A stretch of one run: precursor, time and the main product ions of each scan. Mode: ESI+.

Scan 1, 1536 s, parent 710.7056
strong (>30%): 634.5587 652.4658 692.9413
medium (5-30%): 177.0045 189.0273 293.0944 317.0261 331.2610 343.1816 447.3849 452.3942 465.1876 507.5484 535.3593 543.5623 549.5807 563.4754 577.4110 584.7288 600.5405 606.5311 637.3666 649.6230 650.7675 665.6063 668.8279 674.8813 693.6801

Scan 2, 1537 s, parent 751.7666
strong (>30%): 285.1562 390.2485 432.4849 433.4489 435.4444 530.4490 583.3920 584.6724 590.5408 670.7659 681.3249 733.6241 734.5876
medium (5-30%): 161.0951 302.2634 375.3655 489.4615 499.4966 537.4136 585.6196 607.3828 610.6155 615.5789 621.4829 632.5960 653.8104 692.6600 693.7481

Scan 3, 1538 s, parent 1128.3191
strong (>30%): 149.0454 167.0562 221.0854 225.0440 239.0963 281.0520 285.0108 299.0630 300.0637 341.0191 355.0720 356.0721 359.0300 360.0295
medium (5-30%): 222.0857 226.0446 240.0965 282.0525 286.0108 342.0196 344.9746 400.9890 401.9843 415.0390 416.0408 418.9951 429.0887 430.0883

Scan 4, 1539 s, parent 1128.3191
strong (>30%): 149.0454 221.0853 225.0436 239.0957 281.0522 285.0106 299.0630 341.0195 355.0713 359.0298
medium (5-30%): 167.0559 295.1031 344.9781 400.9863 415.0382 418.9958 429.0902
weak (<5%): 475.0032

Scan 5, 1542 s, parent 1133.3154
strong (>30%): 281.9288 282.9851 340.9556 342.9787 354.9731 356.0276 357.0793 358.0195 429.0665 430.0357 431.0383 432.0478 433.0618 505.1137
medium (5-30%): 250.9824 269.0209 280.9968 284.0151 324.9790 327.0351 341.9373 359.1606 434.1175 503.0004 504.1932 506.1965 507.0899 508.2252

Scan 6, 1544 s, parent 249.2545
strong (>30%): 118.1231 132.1388

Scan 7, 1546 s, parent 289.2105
strong (>30%): 95.0854 107.1380 159.1686 219.1717 229.2888 231.1573 233.0170 247.2727 261.1907 284.0372
medium (5-30%): 106.0649 109.0864 121.0275 125.1638 152.0341 197.0303 214.1926 225.1984 227.2041 230.1145 232.2631 243.2707 253.1656 272.2552

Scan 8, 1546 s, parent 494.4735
strong (>30%): 494.4735
weak (<5%): 439.2062

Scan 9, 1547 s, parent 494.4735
strong (>30%): 439.2570
medium (5-30%): 331.1029 383.1624 438.1819 476.3751

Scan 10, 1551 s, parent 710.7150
strong (>30%): 542.4517 652.6261 692.5411 693.4885
medium (5-30%): 201.0384 219.0911 249.2360 291.3473 295.3525 311.1899 319.1823 391.1132 433.0176 445.2205 472.6634 491.4594 497.5416 543.4767 571.5408 574.8188 583.5418 584.8844 586.1905 587.5104 589.5037 598.3590 634.7060 668.6145

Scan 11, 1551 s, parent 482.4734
strong (>30%): 482.4735
weak (<5%): 133.0854

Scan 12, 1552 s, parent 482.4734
strong (>30%): 283.1928 465.3241
medium (5-30%): 342.4207 376.3868 464.0754

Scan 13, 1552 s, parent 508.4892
strong (>30%): 507.4774 508.4894
medium (5-30%): 508.3955
weak (<5%): 508.5477

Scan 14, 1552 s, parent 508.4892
strong (>30%): 450.5329 490.4391 491.4283
medium (5-30%): 402.4838

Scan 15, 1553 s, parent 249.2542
strong (>30%): 118.1231 132.1387

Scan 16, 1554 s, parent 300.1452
strong (>30%): 282.2372 283.1461
medium (5-30%): 96.0816 134.1655 151.1114 159.1771 168.2039 170.1102 172.1917 186.1020 189.1338 216.0299 238.0944 241.2366 243.2572 243.9919 255.2557 259.0939 263.2560 268.2444 281.3235 285.0717
weak (<5%): 156.0153 169.0804 194.1018

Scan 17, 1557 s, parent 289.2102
strong (>30%): 119.1464 143.0969 165.1596 169.0059 177.2230 183.1364 197.1332 217.0545 219.1058 227.0589 229.0897 230.2085 231.1490 233.1870 244.0986 247.1394 257.0107 272.1833 277.1114
medium (5-30%): 105.1068 167.2169 171.0763 173.1524 191.0380 214.9925 228.1883 243.1165 270.3217

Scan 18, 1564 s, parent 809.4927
strong (>30%): 417.3859 435.3458
medium (5-30%): 339.9569 791.8721
weak (<5%): 792.6242

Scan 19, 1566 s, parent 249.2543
strong (>30%): 118.1231 132.1388

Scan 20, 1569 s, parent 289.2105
strong (>30%): 88.1155 227.2332 233.1353 271.2172
medium (5-30%): 97.0678 106.1393 117.1181 157.0908 158.9021 168.9915 183.1457 193.1996 197.0941 202.0165 219.1407 228.1624 229.1382 246.0895 247.1751 261.1796 261.9218 272.2080 284.2527
weak (<5%): 81.0430

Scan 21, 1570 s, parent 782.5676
strong (>30%): 201.2070 235.0657 764.6675 765.5828
medium (5-30%): 173.0693 187.1442 199.2095 233.1161 247.0324 249.0527 271.2402 315.3024 317.1921 319.2197 331.1947 379.2858 401.2831 433.2711 503.2790 517.4182 519.4600 635.5495 641.7145 659.5062 695.6591 723.5867 747.6451 766.5983

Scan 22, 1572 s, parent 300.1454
strong (>30%): 254.1817 282.1697 283.2465
medium (5-30%): 152.1487 153.0950 156.1608 160.1573 187.1971 189.9981 199.9367 203.9750 215.2546 216.0966 239.1755 240.0530 241.1704 243.3003 246.1853 258.0831 265.2769 270.3144 272.2154
weak (<5%): 209.1298

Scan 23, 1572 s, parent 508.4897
strong (>30%): 507.4770 508.4890
medium (5-30%): 508.3953
weak (<5%): 507.3704 507.3862 508.5509

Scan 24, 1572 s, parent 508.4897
strong (>30%): 189.1002 367.3589 490.5048 491.3992

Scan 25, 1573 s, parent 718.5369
strong (>30%): 700.7175 701.5950
medium (5-30%): 184.0377 185.0266 187.1589 197.1661 199.2257 201.0758 211.1638 219.1324 233.1405 243.1980 247.1310 269.2644 301.2200 303.1458 371.1948 383.3531 385.3743 397.4680 439.4706 453.5092 501.4486 503.5593 569.5753 571.6611 577.6445 585.5435

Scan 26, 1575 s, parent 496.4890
strong (>30%): 495.4770 496.4887
medium (5-30%): 496.3966
weak (<5%): 495.3730 495.5369 496.2692 496.5496 496.5786

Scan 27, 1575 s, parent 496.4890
strong (>30%): 283.1807 440.2052 479.4257
medium (5-30%): 439.3350 441.3029

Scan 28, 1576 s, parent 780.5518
strong (>30%): 763.4955
medium (5-30%): 187.1592 199.1175 201.1075 203.1150 232.0260 233.1557 235.2499 241.1425 247.0660 257.2245 289.3278 291.3170 315.1829 331.2242 385.1742 431.0963 445.2177 447.3132 497.3987 499.3005 503.4885 515.3616 633.5445 639.3740 647.4183 745.7561 762.6430

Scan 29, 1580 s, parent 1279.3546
strong (>30%): 281.0451 282.0033 355.0155 356.0334 357.0812 429.0310 430.1663 431.1433 503.1676
medium (5-30%): 265.0125 266.9994 269.0523 283.9482 325.0634 327.0428 328.0661 341.0837 342.0462 343.0400 370.2111 415.1917 416.0573 418.1015 432.2075 502.5312 504.1910 505.1736 506.2322

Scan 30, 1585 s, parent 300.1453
strong (>30%): 282.2553 283.2478
medium (5-30%): 107.0448 123.0188 155.1254 185.0891 188.9386 199.1232 212.2556 225.2106 226.1326 239.2567 240.0717 258.2531 264.1421 265.2843
weak (<5%): 111.0433 207.8481 255.0966

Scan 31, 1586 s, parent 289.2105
strong (>30%): 143.1474 243.2231 271.3346 283.2451
medium (5-30%): 84.9541 121.1117 131.0506 137.1359 149.0548 171.1774 181.1542 183.2000 187.0175 189.1050 195.1635 197.1302 205.1131 229.1550 230.0112 231.2333 233.1800 248.1684 261.2066
weak (<5%): 169.1579

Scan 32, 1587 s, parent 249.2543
strong (>30%): 118.1230 132.1387

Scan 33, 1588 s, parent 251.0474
strong (>30%): 132.1768 133.1375 134.1757 233.2433
medium (5-30%): 117.1050 119.1234 120.1330 121.1198 129.0160 137.1580 149.0183 153.0358 155.1810 159.0652 173.1014 175.1434 191.1450 195.0979 205.2413 207.2164 209.1189 215.1375 223.1389
weak (<5%): 113.1269 114.0641 193.0137 234.1544

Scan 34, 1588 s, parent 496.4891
strong (>30%): 496.4891
weak (<5%): 440.2082

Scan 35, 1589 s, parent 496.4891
strong (>30%): 283.1608 440.2526 479.3804
medium (5-30%): 211.0675 384.3788 418.3673 439.3217 441.2553 478.1255 488.0454
weak (<5%): 201.1868 272.3294 372.3315 422.3554

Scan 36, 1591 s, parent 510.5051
strong (>30%): 509.4929 510.5048
medium (5-30%): 510.4157
weak (<5%): 509.4031 510.3551 510.5543

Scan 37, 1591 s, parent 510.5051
strong (>30%): 455.2883 481.2491 493.3744 501.8148

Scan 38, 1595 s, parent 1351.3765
strong (>30%): 340.9611 355.0570 356.0841 429.0665 430.1036 431.1072 503.0242
medium (5-30%): 280.9796 281.7813 282.9689 325.0129 326.0085 326.9445 342.1183 343.0009 357.1078 415.0601 416.1238 504.0901 505.3345 931.7163 1093.6433
weak (<5%): 372.2089 1334.9678

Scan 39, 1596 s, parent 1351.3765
strong (>30%): 341.0580 355.0456 429.0177 430.0507 503.0022
medium (5-30%): 280.9448 281.9808 324.9684 326.9752 342.0813 356.1161 415.1021 504.1688
weak (<5%): 325.9696

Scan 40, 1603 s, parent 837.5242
strong (>30%): 445.4621 463.4473
medium (5-30%): 339.9879 819.8339
weak (<5%): 778.7574 820.5233

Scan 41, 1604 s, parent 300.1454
strong (>30%): 169.1879 239.8542 264.3199 265.1802 281.7345
medium (5-30%): 105.0206 110.1108 118.0422 129.1179 174.1420 194.9845 198.0721 199.1170 200.0804 205.0943 217.1715 225.2714 237.0479 238.1368 242.2919 243.2149 255.2857 257.2823 258.2399 270.9836
weak (<5%): 179.1791

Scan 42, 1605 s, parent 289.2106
strong (>30%): 271.3098
medium (5-30%): 119.0990 145.1432 157.1462 174.1030 175.1658 183.0768 197.1909 203.2473 228.9922 231.1904
weak (<5%): 90.0076 162.0769 173.0951

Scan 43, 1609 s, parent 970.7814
strong (>30%): 623.5140 624.5666 625.5672 953.7545
medium (5-30%): 313.2380 627.6035 649.5870 651.5412 696.6487 697.5645
weak (<5%): 621.5728 671.5715

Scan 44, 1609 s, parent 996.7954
strong (>30%): 649.5604 650.5616 651.5840 979.8353
medium (5-30%): 339.2743 675.6384
weak (<5%): 340.2780 652.6493 696.6641

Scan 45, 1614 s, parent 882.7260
strong (>30%): 536.5295 537.4490 625.5219 865.6483
medium (5-30%): 197.0646 233.1429 235.0080 248.0399 291.2232 313.2398 317.1451 341.3181 363.3428 535.4783 545.3931 549.3084 563.4785 601.7570 605.6021 611.5921 624.5997 639.4280 666.5389 733.5092 735.3303 783.7493 840.7063 847.8491

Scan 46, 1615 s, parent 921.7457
strong (>30%): 904.7853
medium (5-30%): 548.4605 573.5563 574.6008 575.5223 598.3472 599.4374 600.4211 601.5056 602.5911 622.6864 624.7062 649.5052 650.5089 676.6190 886.7425 904.1644
weak (<5%): 547.5610 621.6894

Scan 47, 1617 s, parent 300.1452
strong (>30%): 282.2911 283.1946
medium (5-30%): 71.0845 123.1183 128.0851 156.1324 187.2426 199.2093 240.1588 254.1931 264.2668 281.1919 283.9066
weak (<5%): 202.1654

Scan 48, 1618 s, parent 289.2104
strong (>30%): 197.1250 271.1012
medium (5-30%): 104.0912 117.0513 119.0614 128.0294 168.0355 171.0648 173.1176 175.1087 183.1274 211.0659 219.1076 227.2256 229.1983 230.1352 233.2735 244.0554 245.1802 246.0983 253.3064 261.2707
weak (<5%): 147.0716 259.3092

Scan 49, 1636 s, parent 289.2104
strong (>30%): 106.1370 183.0158 219.0285 221.1878 229.1763 247.0911 271.3201
medium (5-30%): 116.1514 123.0554 133.0015 159.0273 165.2162 169.0348 171.1097 181.1747 185.1154 189.1328 197.1814 219.8934 230.1685 233.2795 235.2794 245.2329 277.0408 282.0281

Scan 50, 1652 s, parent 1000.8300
strong (>30%): 651.5228 653.4948 983.8001
medium (5-30%): 339.3210 627.6055 654.5165 655.5175 701.5436 983.1430
weak (<5%): 965.9196

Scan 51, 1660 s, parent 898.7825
strong (>30%): 881.7238
medium (5-30%): 549.5017 551.5097 552.5084 553.5172 575.5179 577.5441 599.5060 601.5256 625.5093 627.5714 653.5007 863.7453
weak (<5%): 603.5043

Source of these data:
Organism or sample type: Homo sapiens
Instrument: LTQ Orbitrap Velos
Preparation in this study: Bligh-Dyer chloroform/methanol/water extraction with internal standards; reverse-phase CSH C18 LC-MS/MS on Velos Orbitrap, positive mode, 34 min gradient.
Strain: HEK293T-ACE2
Treatment: SARS-CoV-2 infection (USA-WA1/2020)
Material: cells
Dataset: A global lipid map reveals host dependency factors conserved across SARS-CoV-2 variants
